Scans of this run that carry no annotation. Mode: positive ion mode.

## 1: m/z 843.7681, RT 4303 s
95.084  68; 97.100  74; 109.100  58; 111.115  39; 121.100  23; 123.115  34;
135.115  24; 137.130  20; 184.071  100; 527.474  21; 529.489  18; 531.505  18;
587.532  28; 843.768  48

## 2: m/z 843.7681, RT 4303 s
433.416  3; 527.567  5; 529.559  5; 531.618  10; 561.633  22; 563.711  9;
569.666  7; 575.628  8; 587.582  100; 589.572  24; 601.532  41; 603.687  3;
769.890  4; 825.845  29

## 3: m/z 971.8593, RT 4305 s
562.741  22; 579.696  25; 585.624  28; 589.714  25; 647.620  28; 715.727  26;
734.986  22; 767.735  27; 896.076  30; 913.215  48; 937.851  26; 953.223  45;
954.022  66; 954.981  100

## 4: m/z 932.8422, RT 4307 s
95.084  24; 97.100  14; 109.100  20; 111.115  10; 121.099  16; 135.115  14;
265.249  22; 266.252  17; 603.526  15; 604.530  53; 605.532  56; 631.556  26;
632.560  92; 633.563  100

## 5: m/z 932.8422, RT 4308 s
577.629  4; 578.646  3; 603.576  13; 604.587  51; 605.578  51; 631.624  22;
632.613  85; 633.591  100; 634.570  3; 659.630  4; 660.706  2; 661.603  4;
914.915  3; 915.844  56

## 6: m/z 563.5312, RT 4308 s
95.084  30; 97.100  100; 109.100  22; 111.115  47; 121.100  15; 123.115  14;
125.130  6; 135.115  16; 149.130  10; 163.145  7; 247.241  14; 253.968  7;
265.249  10; 563.534  27

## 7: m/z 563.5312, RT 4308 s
135.142  14; 141.051  19; 155.112  27; 169.116  15; 177.138  13; 225.147  46;
263.331  28; 265.308  23; 281.284  82; 289.309  46; 291.312  13; 307.328  100;
321.315  19; 323.204  42

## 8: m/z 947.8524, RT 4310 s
562.576  40; 577.560  100; 605.753  89; 616.633  38; 628.144  36; 631.715  55;
690.776  29; 792.109  36; 840.669  41; 887.836  86; 889.214  46; 929.088  41;
930.158  73; 930.818  61

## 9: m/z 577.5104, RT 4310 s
95.084  83; 97.100  37; 107.084  10; 109.100  59; 111.115  16; 121.100  31;
123.115  28; 135.115  32; 137.131  12; 149.130  16; 239.234  17; 247.239  13;
265.249  24; 577.511  100

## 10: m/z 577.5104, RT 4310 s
123.047  5; 135.054  9; 137.056  5; 149.081  8; 151.122  5; 165.165  6;
221.239  6; 239.182  52; 247.200  22; 265.210  100; 303.321  3; 313.237  25;
321.243  17; 503.532  13

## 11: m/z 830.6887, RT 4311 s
184.119  100; 477.403  3; 489.315  19; 511.841  5; 579.294  5; 590.807  4;
771.407  3

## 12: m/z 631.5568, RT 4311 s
93.069  15; 95.085  83; 97.100  53; 107.084  17; 109.100  59; 111.116  26;
121.100  50; 123.115  29; 135.115  52; 149.131  27; 247.239  13; 265.249  25;
293.280  25; 631.558  100

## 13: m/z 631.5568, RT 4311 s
135.122  9; 149.057  5; 165.143  4; 179.108  5; 247.186  16; 265.207  66;
275.235  18; 293.240  100; 321.253  25; 339.265  12; 349.311  34; 367.423  16;
557.528  34; 575.570  10

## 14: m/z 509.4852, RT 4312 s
99.133  5; 111.005  8; 113.113  20; 141.146  11; 193.001  16; 201.197  19;
225.187  9; 263.292  32; 269.285  36; 281.205  100; 285.027  25; 309.087  9;
365.286  23; 495.219  24

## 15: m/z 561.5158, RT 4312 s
95.084  27; 97.100  41; 99.116  4; 109.100  21; 111.115  23; 121.099  6;
123.115  10; 125.131  6; 135.114  6; 137.131  5; 163.146  5; 263.233  12;
321.273  5; 561.516  100

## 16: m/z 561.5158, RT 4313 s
141.150  19; 147.093  18; 149.167  22; 175.137  17; 225.246  33; 245.262  89;
263.242  61; 281.284  36; 289.285  58; 305.297  25; 307.298  100; 319.345  61;
321.335  17; 353.313  16

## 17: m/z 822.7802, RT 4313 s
404.440  20; 478.350  15; 523.607  72; 524.274  11; 538.582  14; 549.593  53;
551.072  12; 551.714  48; 566.870  14; 577.614  100; 706.063  15; 780.405  12;
804.738  27; 806.632  9

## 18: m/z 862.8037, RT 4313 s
524.458  13; 539.691  14; 551.609  20; 563.627  24; 577.666  43; 578.599  99;
579.680  43; 580.642  60; 605.660  100; 606.503  70; 803.326  13; 812.890  17;
824.914  16; 845.939  53

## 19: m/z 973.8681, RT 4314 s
404.184  29; 408.316  36; 548.529  29; 621.597  30; 641.795  28; 663.678  30;
676.686  39; 689.580  36; 705.798  30; 707.620  32; 718.643  40; 846.022  39;
955.906  100; 956.620  41

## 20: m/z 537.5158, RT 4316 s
111.117  7; 125.120  12; 137.142  6; 139.178  7; 141.172  7; 151.175  9;
179.206  11; 233.276  6; 239.255  27; 257.175  8; 264.097  6; 281.245  100;
297.369  34; 403.299  5

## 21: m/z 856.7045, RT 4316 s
183.959  100; 288.248  7; 340.338  6; 551.651  10; 600.727  9; 674.021  13;
714.583  6; 760.262  5; 774.359  6; 799.138  14; 814.723  8; 838.375  6;
839.872  12; 855.051  8

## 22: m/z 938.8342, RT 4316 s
589.604  17; 591.704  11; 592.597  26; 593.651  27; 627.648  6; 638.714  5;
639.702  11; 652.728  7; 653.640  13; 654.674  8; 655.575  11; 681.696  6;
920.967  5; 921.840  100

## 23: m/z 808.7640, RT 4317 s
184.047  22; 400.085  22; 439.451  46; 492.557  29; 501.663  54; 535.639  27;
540.662  71; 551.623  68; 552.478  78; 585.713  23; 750.746  30; 766.840  64;
790.771  100; 792.242  23

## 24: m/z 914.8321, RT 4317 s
93.069  15; 95.084  88; 97.100  32; 107.084  21; 109.100  55; 111.115  14;
121.099  41; 123.115  25; 133.099  8; 135.115  22; 137.131  11; 149.130  15;
151.146  9; 184.071  100

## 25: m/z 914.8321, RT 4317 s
556.450  9; 583.642  9; 584.651  9; 601.455  15; 603.587  30; 604.629  45;
629.597  28; 630.724  56; 631.619  68; 632.557  100; 657.804  34; 658.615  56;
895.857  14; 896.823  62

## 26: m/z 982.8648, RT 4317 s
95.084  55; 97.100  19; 107.084  15; 109.100  41; 121.100  35; 123.115  23;
135.115  30; 149.130  18; 265.249  25; 601.511  63; 603.526  23; 655.556  16;
683.588  100; 685.603  69

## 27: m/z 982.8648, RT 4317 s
574.594  15; 575.518  23; 601.630  32; 603.588  35; 605.679  16; 629.537  15;
631.897  29; 683.784  97; 685.718  40; 731.539  21; 947.887  27; 964.052  26;
964.840  24; 965.904  100

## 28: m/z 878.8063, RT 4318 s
95.084  25; 97.100  13; 109.100  16; 111.115  7; 121.100  6; 123.115  13;
239.234  11; 265.249  14; 267.264  6; 549.479  8; 551.496  14; 577.510  95;
579.526  99; 605.542  100

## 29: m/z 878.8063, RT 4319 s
523.696  3; 549.571  6; 551.595  16; 577.558  100; 578.361  5; 579.653  91;
580.460  1; 605.630  71; 607.555  4; 633.703  4; 861.906  10

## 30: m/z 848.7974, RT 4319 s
482.493  3; 509.300  10; 547.443  11; 549.557  100; 551.685  11; 575.639  39;
577.599  74; 594.900  3; 603.604  10; 634.450  4; 649.453  4; 689.746  11;
830.765  7; 831.793  23

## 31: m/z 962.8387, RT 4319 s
95.085  11; 100.110  10; 164.883  7; 190.968  8; 201.042  7; 311.290  100;
337.162  9; 598.480  9; 658.575  16; 661.571  9; 679.555  11; 680.555  24;
829.903  7

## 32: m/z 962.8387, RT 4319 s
597.591  23; 609.652  17; 617.703  97; 623.614  30; 625.709  33; 651.560  50;
654.642  18; 678.885  25; 679.642  93; 680.753  60; 681.845  29; 705.681  23;
707.788  19; 945.951  100

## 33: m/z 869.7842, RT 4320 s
95.084  33; 97.100  14; 109.100  25; 119.084  20; 121.100  20; 123.115  15;
133.099  28; 135.115  16; 147.115  14; 184.071  31; 203.177  43; 217.192  29;
297.254  23; 315.264  100

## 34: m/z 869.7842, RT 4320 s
315.272  12; 529.556  11; 531.493  43; 537.581  85; 539.576  11; 575.471  11;
585.660  10; 599.628  14; 601.556  18; 613.644  100; 627.534  37; 629.609  26;
771.906  13; 851.772  61

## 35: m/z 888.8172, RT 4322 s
221.256  91; 577.602  32; 603.573  48; 604.643  100; 608.980  35; 627.885  39;
631.737  34; 632.637  42; 633.583  36; 661.775  22; 686.720  42; 828.898  40;
830.390  30; 872.160  34

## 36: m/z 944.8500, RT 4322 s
95.084  26; 97.100  14; 109.100  21; 121.100  16; 123.115  11; 135.115  16;
265.249  23; 293.280  9; 589.510  9; 603.526  30; 617.542  49; 631.556  40;
645.573  100; 659.589  10

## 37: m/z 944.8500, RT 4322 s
589.671  12; 603.579  44; 611.472  15; 612.715  8; 617.672  66; 631.635  31;
634.637  10; 639.538  10; 645.638  100; 659.846  10; 661.475  9; 663.726  14;
926.105  13; 927.900  40

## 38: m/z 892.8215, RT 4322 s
95.084  51; 97.100  26; 109.100  40; 311.232  49; 566.514  31; 578.514  39;
591.526  35; 592.529  67; 593.542  39; 594.545  77; 605.542  29; 606.545  73;
619.557  42; 620.560  100

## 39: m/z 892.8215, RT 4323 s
311.246  25; 563.580  14; 565.569  100; 566.598  18; 578.619  22; 591.542  19;
592.645  32; 593.637  15; 594.664  19; 605.603  14; 606.656  27; 609.544  18;
620.583  35; 637.507  24

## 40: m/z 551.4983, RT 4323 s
95.084  100; 97.100  33; 109.100  60; 111.115  8; 121.100  5; 123.115  30;
137.131  11; 139.949  3; 165.161  3; 239.233  8; 298.343  4; 383.136  7;
439.199  11; 551.492  11

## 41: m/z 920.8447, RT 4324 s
95.084  63; 97.100  42; 109.100  43; 135.115  37; 311.233  68; 592.525  40;
593.532  43; 606.547  49; 607.546  49; 619.552  46; 620.560  88; 621.562  100;
646.574  40; 647.576  55

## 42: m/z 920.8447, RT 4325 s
369.370  21; 563.596  18; 565.713  19; 589.613  16; 591.594  72; 592.627  100;
593.711  21; 611.791  22; 620.665  36; 621.601  27; 639.608  56; 679.889  16;
902.957  20; 903.971  67

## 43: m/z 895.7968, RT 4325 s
95.084  19; 97.100  13; 109.100  10; 121.100  11; 133.100  12; 189.161  10;
203.177  37; 217.192  27; 297.254  23; 313.248  24; 315.264  100; 563.532  21;
653.541  22; 895.798  44

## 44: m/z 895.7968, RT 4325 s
297.296  5; 313.294  5; 315.199  13; 563.545  100; 565.633  17; 579.658  4;
611.676  5; 613.563  61; 627.620  5; 629.589  5; 639.644  22; 653.567  35;
655.567  23; 877.793  20

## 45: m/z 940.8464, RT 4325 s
95.084  27; 97.100  14; 109.100  22; 121.099  24; 123.115  15; 135.115  14;
137.131  13; 184.071  100; 289.246  12; 351.223  10; 591.564  12; 602.539  9;
656.559  23; 684.583  13

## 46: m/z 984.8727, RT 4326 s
91.053  18; 93.069  38; 95.084  100; 96.088  14; 97.100  30; 105.068  14;
107.084  35; 109.100  57; 110.103  14; 111.115  17; 121.100  45; 123.115  31;
135.115  45; 149.130  19

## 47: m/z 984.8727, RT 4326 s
601.554  5; 603.630  5; 656.260  5; 657.573  10; 661.731  5; 683.669  12;
684.602  15; 685.702  25; 686.757  7; 687.703  11; 949.933  8; 966.334  9;
967.052  19; 967.914  100

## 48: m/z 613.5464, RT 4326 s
93.069  61; 95.084  100; 97.100  80; 105.068  41; 107.084  50; 109.100  46;
111.115  39; 119.084  49; 121.100  80; 133.099  48; 135.115  67; 145.099  30;
297.253  57; 315.264  64

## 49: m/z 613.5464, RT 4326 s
163.001  23; 211.100  21; 269.256  20; 271.275  19; 281.233  70; 297.270  50;
315.345  32; 325.382  28; 331.353  20; 353.250  41; 371.360  100; 373.281  69;
557.633  32; 595.623  21

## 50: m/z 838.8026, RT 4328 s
535.657  10; 537.677  19; 538.601  26; 539.570  18; 551.504  31; 557.556  32;
563.543  17; 564.585  53; 565.624  93; 579.691  20; 583.689  26; 585.678  10;
820.999  54; 821.931  100

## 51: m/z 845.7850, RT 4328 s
95.084  51; 97.100  100; 109.100  34; 111.115  63; 121.100  17; 123.115  19;
125.131  17; 135.115  22; 149.130  17; 184.071  97; 247.238  17; 257.244  60;
265.249  18; 577.510  18

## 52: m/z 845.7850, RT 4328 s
281.309  1; 313.267  2; 321.270  7; 535.664  2; 563.566  59; 571.752  4;
577.548  17; 589.596  100; 590.266  2; 591.658  1; 603.582  4; 617.651  2;
771.889  2; 827.819  3

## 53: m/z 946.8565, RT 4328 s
95.084  44; 97.100  26; 109.100  25; 121.100  31; 265.249  20; 604.532  23;
605.530  20; 618.547  33; 619.547  42; 632.559  30; 633.562  37; 645.570  26;
646.575  87; 647.579  100

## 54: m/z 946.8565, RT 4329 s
591.527  19; 603.600  13; 604.596  29; 605.674  31; 617.678  16; 618.559  36;
619.635  44; 632.771  31; 633.605  34; 645.652  34; 646.632  88; 647.614  86;
673.722  19; 929.855  100

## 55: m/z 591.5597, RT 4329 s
93.069  9; 95.084  45; 96.088  5; 97.100  100; 98.103  24; 107.084  7;
109.100  29; 111.115  40; 112.119  9; 121.100  18; 123.115  12; 125.131  5;
135.115  13; 149.131  6

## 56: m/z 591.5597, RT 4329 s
149.042  14; 177.152  19; 233.218  15; 265.285  18; 279.311  14; 281.175  14;
289.327  34; 290.271  42; 291.272  18; 307.258  77; 308.263  100; 309.309  30;
323.235  16; 335.365  19

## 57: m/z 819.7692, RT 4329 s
95.084  11; 97.100  35; 103.074  6; 109.100  8; 111.115  22; 121.100  3;
123.115  4; 125.131  3; 184.071  19; 239.233  4; 257.244  100; 313.268  4;
551.493  6; 563.530  7

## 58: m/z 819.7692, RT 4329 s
257.320  2; 507.652  2; 509.515  1; 537.562  19; 551.552  14; 563.570  100;
577.646  6; 591.700  3

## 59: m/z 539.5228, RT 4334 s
97.052  14; 125.022  14; 141.088  100; 165.214  17; 169.169  37; 170.118  80;
182.879  12; 197.253  12; 265.214  22; 298.334  49; 299.349  52; 310.371  18;
311.256  26; 503.366  17

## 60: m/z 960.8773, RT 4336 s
95.084  35; 97.100  21; 109.100  21; 135.115  17; 265.249  21; 266.252  14;
604.529  32; 605.532  29; 631.555  14; 632.559  41; 633.563  51; 659.586  18;
660.591  75; 661.594  100

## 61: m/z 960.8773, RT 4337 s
537.644  54; 538.673  35; 595.606  32; 604.609  31; 622.752  37; 623.777  29;
632.740  32; 633.478  58; 647.667  85; 648.774  76; 655.581  29; 660.645  64;
661.644  100; 944.231  52

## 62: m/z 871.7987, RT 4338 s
95.084  30; 97.100  54; 109.100  26; 111.115  31; 121.100  14; 123.115  14;
125.131  9; 135.115  16; 149.130  10; 163.146  8; 184.071  100; 185.074  11;
265.248  8; 871.792  15

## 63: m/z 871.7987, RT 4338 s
307.268  3; 321.213  5; 561.630  3; 571.559  3; 587.582  4; 589.557  100;
601.509  4; 603.533  16; 615.587  27; 617.644  6; 629.596  10; 797.878  3;
853.828  9; 871.792  4

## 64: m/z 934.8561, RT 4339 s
95.084  54; 97.100  33; 109.100  41; 184.070  34; 578.514  69; 579.516  58;
606.544  81; 607.548  76; 632.560  27; 633.567  52; 634.574  93; 635.579  100;
660.590  68; 661.593  94

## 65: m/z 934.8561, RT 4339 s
550.527  20; 577.581  22; 578.569  63; 579.594  58; 605.667  30; 606.639  84;
607.633  80; 632.633  30; 633.639  56; 634.656  90; 635.624  100; 660.701  52;
661.659  66; 917.868  91

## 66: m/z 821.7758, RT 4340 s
263.124  3; 511.597  5; 538.566  37; 539.527  20; 551.437  6; 552.807  12;
553.595  15; 563.652  31; 564.552  100; 565.579  88; 567.241  5; 799.025  5;
803.866  6; 812.098  4

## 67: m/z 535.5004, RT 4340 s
95.084  12; 97.100  30; 109.100  9; 111.115  17; 121.100  5; 123.115  6;
125.131  4; 135.115  7; 137.130  6; 149.130  4; 219.208  6; 237.217  10;
295.259  6; 535.501  100

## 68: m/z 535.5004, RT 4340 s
123.123  12; 127.133  16; 141.096  10; 155.105  21; 177.169  9; 191.183  9;
205.174  10; 225.275  47; 237.223  29; 247.201  18; 281.270  100; 289.248  31;
295.294  55; 307.319  46

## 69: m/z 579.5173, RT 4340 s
95.084  100; 96.088  24; 97.100  40; 109.100  65; 110.103  18; 111.115  16;
121.100  29; 122.103  13; 123.115  30; 135.115  24; 239.233  14; 265.249  16;
266.252  15; 579.518  82

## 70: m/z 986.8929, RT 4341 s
95.084  36; 97.100  16; 109.100  24; 121.099  22; 123.115  12; 135.115  21;
265.249  25; 266.252  12; 603.526  20; 604.530  51; 605.532  47; 685.604  18;
686.607  80; 687.609  100

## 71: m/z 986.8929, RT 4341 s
563.530  19; 602.876  20; 605.628  58; 631.690  18; 647.906  19; 675.736  34;
686.778  51; 687.770  100; 787.788  20; 873.978  26; 910.824  19; 941.133  17;
951.969  18; 970.119  61

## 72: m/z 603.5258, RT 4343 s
93.069  22; 95.084  100; 97.100  54; 107.084  23; 109.100  66; 111.115  24;
121.100  65; 123.115  26; 135.115  60; 149.130  33; 163.146  12; 247.239  19;
265.249  37; 603.525  63

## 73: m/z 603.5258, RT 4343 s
135.037  6; 149.150  7; 165.167  5; 237.223  4; 247.233  21; 265.223  100;
266.251  6; 313.329  7; 319.291  6; 321.320  26; 347.346  6; 367.396  6;
529.581  22; 547.609  7

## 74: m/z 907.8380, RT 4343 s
95.084  9; 109.100  7; 184.071  100; 552.497  4; 578.514  6; 579.520  8;
580.527  7; 581.533  8; 606.544  19; 607.550  24; 608.562  10; 609.563  13;
634.575  15; 635.580  20

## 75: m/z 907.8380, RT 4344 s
552.608  15; 553.626  12; 578.588  25; 579.589  36; 580.604  28; 581.568  28;
605.580  23; 606.579  86; 607.593  100; 608.629  38; 609.592  43; 634.641  49;
635.608  64; 891.788  32

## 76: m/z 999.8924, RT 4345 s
397.745  16; 409.265  15; 513.056  14; 631.583  29; 679.852  14; 684.598  21;
689.202  21; 713.588  22; 911.641  22; 940.162  27; 941.206  28; 943.034  20;
964.127  36; 981.398  100

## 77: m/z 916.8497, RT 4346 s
585.870  11; 586.788  14; 604.633  17; 606.682  22; 631.703  25; 632.725  47;
633.718  30; 634.688  26; 659.669  46; 660.651  100; 662.780  13; 687.742  12;
688.682  30; 898.838  26

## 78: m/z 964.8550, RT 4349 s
597.609  17; 609.466  8; 617.730  10; 619.635  95; 625.562  28; 626.540  9;
653.658  18; 654.600  7; 679.574  31; 681.605  62; 682.640  27; 683.635  7;
707.648  23; 947.919  100

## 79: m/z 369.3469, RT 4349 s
95.084  11; 109.100  12; 123.115  7; 135.115  18; 147.115  25; 149.130  10;
161.130  23; 175.146  10; 189.161  8; 203.177  7; 215.177  8; 243.207  9;
259.238  9; 369.347  100

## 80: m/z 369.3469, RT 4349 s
135.049  37; 147.011  40; 161.095  48; 175.180  31; 189.182  31; 203.143  57;
215.122  35; 219.181  30; 233.181  61; 243.160  100; 257.178  51; 259.206  57;
273.174  45; 287.249  56

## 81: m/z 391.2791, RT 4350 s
148.965  100; 149.876  3; 165.163  2; 166.969  23; 195.133  7; 261.142  18;
275.124  4; 279.137  94; 308.098  2; 317.995  2; 345.272  3; 349.072  6;
373.169  21; 374.396  3

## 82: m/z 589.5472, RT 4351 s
93.069  6; 95.084  42; 97.100  100; 107.084  9; 109.100  35; 111.115  54;
121.099  15; 123.115  16; 125.131  15; 135.115  9; 149.131  11; 163.146  5;
263.233  7; 589.550  30

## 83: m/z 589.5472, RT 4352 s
149.020  16; 151.057  14; 177.128  16; 190.986  16; 245.246  11; 263.328  21;
265.274  26; 281.152  12; 289.284  15; 291.336  11; 307.324  100; 319.370  11;
323.313  14; 571.824  11

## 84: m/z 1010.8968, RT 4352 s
95.084  66; 97.100  24; 109.100  49; 121.099  41; 123.115  26; 135.115  35;
265.249  27; 601.510  61; 627.525  22; 629.541  29; 685.603  25; 687.621  22;
711.619  100; 713.634  75

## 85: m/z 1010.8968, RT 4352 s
601.568  20; 603.581  6; 627.632  10; 629.581  12; 631.621  4; 657.707  4;
683.632  11; 685.766  11; 687.676  12; 711.654  46; 713.657  23; 975.926  11;
993.211  6; 993.916  100

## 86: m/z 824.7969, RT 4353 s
476.148  18; 512.483  19; 523.574  23; 524.764  21; 529.671  20; 550.402  17;
551.613  100; 553.814  46; 571.173  19; 578.493  23; 583.667  26; 689.524  23;
753.672  27; 820.883  23

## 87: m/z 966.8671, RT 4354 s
598.510  19; 599.658  17; 620.664  25; 654.650  17; 655.665  27; 681.704  17;
682.754  22; 683.732  27; 684.658  38; 685.668  17; 709.641  13; 711.689  19;
949.368  17; 949.996  100

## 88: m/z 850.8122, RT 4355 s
184.122  2; 342.246  1; 549.645  23; 550.620  20; 551.681  56; 566.190  4;
576.639  2; 577.542  100; 578.422  3; 594.405  4; 682.820  3; 704.873  6;
833.223  15; 833.850  17

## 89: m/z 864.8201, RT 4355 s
321.945  19; 341.865  54; 417.286  22; 482.535  27; 486.565  90; 562.382  100;
607.804  73; 630.545  20; 637.674  84; 639.916  24; 657.731  73; 681.617  21;
702.899  54; 847.190  50

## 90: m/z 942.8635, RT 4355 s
95.084  83; 96.088  17; 97.100  55; 109.099  45; 121.100  31; 123.116  25;
184.071  100; 239.235  16; 239.796  15; 378.409  15; 541.409  16; 577.825  15;
647.742  14; 686.597  22

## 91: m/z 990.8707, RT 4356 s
97.100  59; 127.881  27; 147.024  24; 171.175  23; 240.122  27; 398.990  100;
512.161  30; 611.149  26; 620.969  39; 624.495  42; 686.604  47; 708.593  51;
747.258  27; 983.500  31

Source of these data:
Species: Homo sapiens
Instrument: LTQ Orbitrap Velos
Preparation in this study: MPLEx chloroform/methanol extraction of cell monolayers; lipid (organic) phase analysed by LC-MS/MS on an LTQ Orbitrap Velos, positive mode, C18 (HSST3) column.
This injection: material: cultured lung cells, lipid extract; strain: Calu-3; treatment: mock infection; method: lipidomics LC-MS/MS, positive mode, C18 column, LTQ Orbitrap Velos; extract: MPLEx chloroform/methanol, organic phase (lipids); time: 48 h
Dataset: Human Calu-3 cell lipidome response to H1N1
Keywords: omics, lipidomics, H7N9
Repository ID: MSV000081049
